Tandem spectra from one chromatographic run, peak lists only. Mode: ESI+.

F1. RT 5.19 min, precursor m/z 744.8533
m/z|RelativeIntensity [%]
200.953|100
64.978|54
336.928|16
280.347|8
441.898|8
100.850|7
564.488|7
624.590|7
91.888|7
493.097|6

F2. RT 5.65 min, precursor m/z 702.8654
m/z|RelativeIntensity [%]
226.952|100
158.964|62
90.977|41
79.927|7
173.174|7
375.422|7
362.927|7
91.889|6
240.158|6
133.016|6

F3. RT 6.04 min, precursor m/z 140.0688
m/z|RelativeIntensity [%]
140.069|100
74.097|61
113.964|53
72.938|16
56.943|10
116.972|10
112.967|9
90.948|7
131.975|7
117.946|6

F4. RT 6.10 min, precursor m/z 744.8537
m/z|RelativeIntensity [%]
200.953|100
64.978|55
336.927|21
90.977|8
226.952|6
436.184|5
507.871|5
288.772|5
465.522|4
149.160|4

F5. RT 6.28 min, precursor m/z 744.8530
m/z|RelativeIntensity [%]
200.953|100
64.978|70
336.928|26
404.917|6
726.355|4
91.889|4
90.977|4
352.183|4
276.756|4
554.693|4

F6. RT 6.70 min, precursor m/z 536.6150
m/z|RelativeIntensity [%]
536.615|100
282.280|35
281.295|22
299.062|22
149.046|11
283.284|9
221.085|8
395.694|7
223.872|7
330.087|7

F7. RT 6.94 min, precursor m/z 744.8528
m/z|RelativeIntensity [%]
200.953|100
64.978|69
336.928|23
404.914|8
559.990|5
675.282|5
708.717|5
524.614|5
193.902|4
135.004|4

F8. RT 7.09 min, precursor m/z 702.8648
m/z|RelativeIntensity [%]
226.952|100
158.964|70
90.977|59
362.927|14
272.812|4
218.802|3
119.062|3
174.804|3

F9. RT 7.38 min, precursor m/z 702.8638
m/z|RelativeIntensity [%]
226.952|100
158.965|71
90.977|53
362.928|12
227.956|5
333.404|4
274.899|4
430.178|4
307.132|4
121.086|3

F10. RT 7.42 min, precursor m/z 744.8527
m/z|RelativeIntensity [%]
200.953|100
64.978|44
336.928|25
226.952|8
404.917|6
689.576|5
687.773|5
460.829|5
635.183|4
378.144|4

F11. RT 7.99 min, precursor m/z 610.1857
m/z|RelativeIntensity [%]
355.071|100
73.047|96
91.058|79
285.010|65
299.062|44
239.095|43
221.085|39
356.071|31
149.045|30
167.056|26

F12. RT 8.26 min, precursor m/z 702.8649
m/z|RelativeIntensity [%]
226.952|100
158.964|56
90.977|50
362.927|9
227.955|4

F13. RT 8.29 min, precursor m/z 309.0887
m/z|RelativeIntensity [%]
268.062|100
270.060|32
227.036|15
269.066|14
309.089|12
210.010|8
229.015|8
90.977|7
228.020|6
138.993|4

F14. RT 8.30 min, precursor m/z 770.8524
m/z|RelativeIntensity [%]
226.952|100
158.964|51
90.977|45
362.927|11
430.914|4
227.955|4

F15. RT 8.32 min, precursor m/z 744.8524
m/z|RelativeIntensity [%]
200.953|100
64.978|56
336.928|27
90.977|8
226.952|7
158.965|5
404.915|4
201.957|3

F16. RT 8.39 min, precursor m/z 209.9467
m/z|RelativeIntensity [%]
64.978|100
64.016|88
90.977|18
117.960|7
168.920|5
84.960|5
146.031|4
192.103|4

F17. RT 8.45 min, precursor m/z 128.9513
m/z|RelativeIntensity [%]
87.004|100
113.964|78
77.999|48
86.007|6
111.969|5
96.010|3

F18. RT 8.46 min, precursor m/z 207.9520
m/z|RelativeIntensity [%]
84.960|100
125.987|35
64.016|19
143.997|18
102.971|7
115.964|5
117.960|5

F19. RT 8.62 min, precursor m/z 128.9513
m/z|RelativeIntensity [%]
87.004|100
113.964|69
77.999|41
84.045|9
86.007|7
96.010|5
111.969|4

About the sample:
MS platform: Q Exactive
Run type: blank
Method: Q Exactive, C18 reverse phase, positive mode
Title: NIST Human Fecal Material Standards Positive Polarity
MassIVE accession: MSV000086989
